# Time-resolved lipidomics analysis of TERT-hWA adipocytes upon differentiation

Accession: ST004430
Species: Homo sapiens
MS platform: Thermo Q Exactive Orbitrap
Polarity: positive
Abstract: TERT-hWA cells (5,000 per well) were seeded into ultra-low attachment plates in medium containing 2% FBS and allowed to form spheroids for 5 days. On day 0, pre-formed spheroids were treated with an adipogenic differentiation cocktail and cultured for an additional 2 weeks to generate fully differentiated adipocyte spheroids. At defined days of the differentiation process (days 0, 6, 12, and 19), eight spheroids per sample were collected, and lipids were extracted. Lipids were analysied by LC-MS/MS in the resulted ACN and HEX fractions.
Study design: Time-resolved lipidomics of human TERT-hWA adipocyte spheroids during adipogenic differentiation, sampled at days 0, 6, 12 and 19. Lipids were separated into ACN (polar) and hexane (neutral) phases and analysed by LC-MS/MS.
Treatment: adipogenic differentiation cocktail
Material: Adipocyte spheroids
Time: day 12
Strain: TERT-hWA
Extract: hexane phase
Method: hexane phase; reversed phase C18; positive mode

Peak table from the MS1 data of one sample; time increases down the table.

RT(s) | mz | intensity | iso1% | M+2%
1926 | 504.8492 | 4.5e4 | - | -
1926 | 317.1940 | 4.5e4 | - | -
1926 | 422.2901 | 4.2e4 | - | -
1926 | 567.8926 | 4.0e4 | - | -
1929 | 284.9935 | 1.2e5 | - | -
1929 | 626.2372 | 9.6e4 | - | -
1929 | 468.8156 | 7.7e4 | - | -
1929 | 465.3776 | 7.2e4 | - | -
1929 | 311.1843 | 5.3e4 | - | -
1929 | 371.1014 | 5.0e4 | - | -
1929 | 308.2071 | 4.8e4 | - | -
1932 | 429.2407 | 2.7e5 | - | -
1932 | 567.3218 | 1.4e5 | - | -
1932 | 455.3138 | 7.4e4 | - | -
1932 | 410.9400 | 5.2e4 | - | -
1932 | 454.2934 | 4.2e4 | - | -
1934 | 302.1447 | 3.6e5 | - | -
1934 | 330.2195 | 2.7e5 | - | -
1934 | 274.8816 | 1.4e5 | - | -
1934 | 614.8193 | 1.4e5 | - | -
1934 | 616.8162 | 9.5e4 | - | -
1934 | 289.1777 | 6.5e4 | - | -
1934 | 414.1837 | 6.3e4 | - | -
1934 | 272.2223 | 5.1e4 | - | -
1934 | 260.1495 | 4.9e4 | - | -
1934 | 672.7781 | 4.7e4 | - | -
1937 | 700.2555 | 1.1e5 | - | -
1937 | 267.1577 | 1.1e5 | - | -
1937 | 384.2081 | 1.1e5 | - | -
1937 | 352.9829 | 7.3e4 | - | -
1937 | 557.4459 | 6.4e4 | - | -
1937 | 327.1783 | 5.5e4 | - | -
1937 | 334.1863 | 4.7e4 | - | -
1937 | 297.2791 | 4.6e4 | - | -
1937 | 368.2646 | 4.5e4 | - | -
1940 | 441.2982 | 3.1e5 | - | -
1940 | 410.8567 | 2.9e5 | - | -
1940 | 309.2040 | 2.7e5 | - | -
1940 | 570.4371 | 1.8e5 | - | -
1940 | 548.8290 | 1.4e5 | - | -
